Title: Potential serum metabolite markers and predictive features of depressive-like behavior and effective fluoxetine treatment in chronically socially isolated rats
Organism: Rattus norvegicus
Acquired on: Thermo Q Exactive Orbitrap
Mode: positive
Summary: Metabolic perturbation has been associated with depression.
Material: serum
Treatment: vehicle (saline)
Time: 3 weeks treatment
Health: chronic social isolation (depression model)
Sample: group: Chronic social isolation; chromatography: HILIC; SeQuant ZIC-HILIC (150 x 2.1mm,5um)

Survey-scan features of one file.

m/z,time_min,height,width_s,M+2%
202.1433,6.19,1.2e5,13,-
168.1016,6.19,1.1e5,13,-
533.2253,6.19,8.4e4,13,-
141.1133,6.19,7.2e4,122,-
220.0813,6.19,6.3e4,30,-
180.1379,6.19,5.3e4,20,-
212.1487,6.19,5.1e4,80,-
228.1588,6.19,5.0e4,23,-
124.0755,6.19,4.7e4,46,-
223.9880,6.19,4.1e4,83,-
167.0893,6.19,4.0e4,26,-
145.0605,6.19,4.0e4,23,-
743.5379,6.19,3.2e4,20,-
176.0372,6.19,3.0e4,13,-
342.2629,6.24,6.6e5,13,-
150.0911,6.24,5.3e5,26,-
235.1072,6.24,2.6e5,13,-
323.1525,6.24,4.6e4,13,-
176.1278,6.29,6.6e5,16,-
156.1381,6.29,2.2e5,16,-
258.2055,6.29,7.0e4,23,-
243.1488,6.29,6.7e4,16,-
68.9966,6.29,3.9e4,20,-
79.9897,6.29,3.3e4,16,-
186.9807,6.29,3.2e4,36,-
136.0214,6.29,2.6e4,106,-
269.0947,6.35,6.4e5,20,-
268.1108,6.35,1.6e5,13,-
174.1487,6.35,1.3e5,20,-
181.9879,6.35,1.2e5,49,-
590.1986,6.35,8.3e4,13,-
330.2632,6.35,6.8e4,16,-
740.5192,6.35,6.7e4,23,-
742.5352,6.35,5.8e4,20,-
96.0442,6.35,5.0e4,13,-
83.0411,6.35,4.9e4,43,-
366.2626,6.35,4.4e4,20,-
102.0660,6.40,1.5e6,36,-
316.2474,6.40,1.5e6,16,-
116.1068,6.40,1.3e6,13,-
124.0868,6.40,1.4e5,13,-
256.0728,6.40,1.4e5,13,-
201.9906,6.40,7.7e4,56,-
213.9826,6.40,6.1e4,106,-
144.1381,6.40,5.2e4,16,-
752.5552,6.40,4.6e4,20,-
257.1125,6.40,4.2e4,13,-
249.1047,6.40,3.1e4,23,-
144.9819,6.46,1.3e6,62,-
191.0619,6.46,9.0e5,13,31
141.0099,6.46,5.5e5,16,-
254.0812,6.46,3.2e5,26,-
125.1071,6.46,2.8e5,19,-
160.0966,6.46,2.7e5,13,-
143.0070,6.46,2.1e5,16,-
210.0866,6.46,1.3e5,19,-
165.0462,6.46,1.1e5,19,-
371.3707,6.46,1.1e5,39,-
256.1086,6.46,1.0e5,26,-
205.0169,6.46,7.5e4,52,-
103.9551,6.46,6.6e4,86,-
64.0216,6.46,6.0e4,20,-
533.3244,6.51,1.5e6,13,-
755.3687,6.51,6.9e5,13,-
480.2765,6.51,6.2e5,13,-
516.2980,6.51,4.6e5,13,-
285.0896,6.51,3.6e5,13,-
255.0913,6.51,2.6e5,13,-
63.5224,6.51,1.9e5,16,-
224.0115,6.51,1.7e5,52,-
180.0216,6.51,1.3e5,52,-
182.0365,6.51,1.0e5,19,-
257.0875,6.51,8.1e4,20,-
172.9560,6.51,5.5e4,39,-
169.9769,6.51,5.2e4,32,-
108.0806,6.51,5.1e4,29,-
201.1678,6.51,4.6e4,23,-
158.1537,6.57,8.9e5,16,-
83.0626,6.57,7.3e5,46,-
358.1850,6.57,5.4e5,13,-
186.0672,6.57,3.8e5,16,-
658.2031,6.57,3.3e5,13,-
220.0518,6.57,3.1e5,23,-
436.1587,6.57,2.6e5,13,-
97.0758,6.57,2.4e5,16,-
542.1411,6.57,2.2e5,19,-
185.0592,6.57,1.6e5,16,-
83.0512,6.57,1.3e5,26,-
400.1147,6.57,1.1e5,23,-
168.0566,6.57,1.1e5,16,-
111.0551,6.57,1.0e5,23,-
222.0494,6.57,9.8e4,19,-
91.9498,6.57,7.6e4,36,-
157.0644,6.57,6.6e4,16,-
139.0539,6.57,6.6e4,23,-
544.1374,6.57,6.3e4,33,-
116.0619,6.62,1.7e6,19,-
84.0573,6.62,1.5e6,79,-
168.0804,6.62,1.2e6,16,-
152.0258,6.62,1.0e6,19,-
60.0186,6.62,9.7e5,19,-
170.0722,6.62,9.6e5,16,-
84.0806,6.62,8.9e5,33,-
110.0198,6.62,8.6e5,33,-
204.0571,6.62,8.1e5,16,35
162.0227,6.62,6.7e5,16,45
146.9801,6.62,6.5e5,244,-
246.0672,6.62,5.5e5,19,-
169.0644,6.62,5.0e5,16,-
156.0806,6.62,3.5e5,19,-
60.5178,6.62,3.4e5,16,-
154.0228,6.62,3.3e5,19,-
753.3521,6.62,2.3e5,13,-
312.2160,6.62,2.3e5,13,-
381.0284,6.62,2.1e5,26,-
264.0773,6.62,1.8e5,16,-
111.0438,6.62,1.7e5,19,-
85.0669,6.62,1.7e5,72,-
60.2694,6.62,1.5e5,13,-
340.0021,6.62,1.5e5,16,-
178.0414,6.62,1.5e5,23,-
190.0414,6.62,1.4e5,26,-
172.0964,6.62,1.3e5,16,-
170.1172,6.62,1.2e5,29,-
110.5216,6.62,1.1e5,52,-
60.2680,6.62,1.1e5,13,-
213.0670,6.62,1.1e5,19,-
127.0536,6.62,1.0e5,19,-
137.0141,6.62,1.0e5,19,-
175.0306,6.62,8.5e4,13,-
328.3202,6.62,8.2e4,43,-
131.0728,6.62,7.9e4,33,-
91.0534,6.62,6.4e4,13,-
298.3464,6.62,6.3e4,36,-
126.0461,6.62,6.3e4,13,-
60.2678,6.62,5.7e4,26,-
391.3390,6.62,3.7e4,33,-
240.0885,6.67,1.7e6,13,-
241.0760,6.67,1.6e6,19,-
74.0599,6.67,1.5e6,23,-
117.0696,6.67,1.4e6,19,-
463.1649,6.67,1.2e6,13,-
182.0961,6.67,7.9e5,16,-
242.0621,6.67,7.6e5,16,-
224.0946,6.67,7.4e5,13,-
242.0650,6.67,6.7e5,26,-
342.3356,6.67,6.0e5,19,-
243.0728,6.67,5.4e5,23,-
64.0159,6.67,5.0e5,49,-
149.0150,6.67,4.9e5,19,-
213.1228,6.67,4.8e5,16,-
200.1642,6.67,4.5e5,26,-
465.1613,6.67,4.4e5,13,-
139.0306,6.67,3.5e5,19,-
105.0422,6.67,3.2e5,79,-
194.0728,6.67,3.0e5,16,-
167.0255,6.67,2.7e5,19,-
240.0548,6.67,2.3e5,36,-
242.0582,6.67,2.2e5,23,-
284.3301,6.67,2.1e5,43,-
188.1277,6.67,2.1e5,26,-
167.0618,6.67,1.9e5,23,-
489.7957,6.67,1.9e5,23,-
151.0120,6.67,1.8e5,16,-
140.0259,6.67,1.7e5,23,-
248.0640,6.67,1.7e5,19,-
131.0853,6.67,1.6e5,19,-
177.0380,6.67,1.6e5,13,-
109.5213,6.67,1.6e5,19,-
368.3511,6.67,1.5e5,29,-
144.0566,6.67,1.4e5,16,-
83.0398,6.67,1.3e5,29,-
152.0616,6.67,1.3e5,23,-
187.0305,6.67,1.2e5,16,-
83.0796,6.67,9.9e4,43,-
141.0276,6.67,9.8e4,23,-
368.4240,6.67,9.5e4,112,-
106.0650,6.67,9.4e4,33,-
165.0098,6.67,9.0e4,26,-
89.5065,6.67,8.4e4,105,-
169.0593,6.67,7.9e4,39,-
131.0486,6.67,7.9e4,19,-
115.0499,6.67,7.6e4,26,-
145.9853,6.67,7.0e4,159,-
109.0758,6.67,6.6e4,19,-
189.0802,6.67,6.3e4,29,-
129.0695,6.67,6.1e4,49,-
60.0809,6.67,5.3e4,32,-
152.1069,6.67,5.3e4,42,-
326.3773,6.67,5.2e4,42,-
132.5310,6.67,5.2e4,29,-
112.0178,6.67,5.2e4,30,-
77.0377,6.67,5.0e4,19,-
67.0291,6.67,4.3e4,56,-
184.0635,6.73,6.1e5,16,-
158.1173,6.73,3.6e5,16,-
370.3669,6.73,3.2e5,19,-
366.3356,6.73,2.8e5,19,-
423.1342,6.73,2.6e5,13,-
83.0674,6.73,1.6e5,36,-
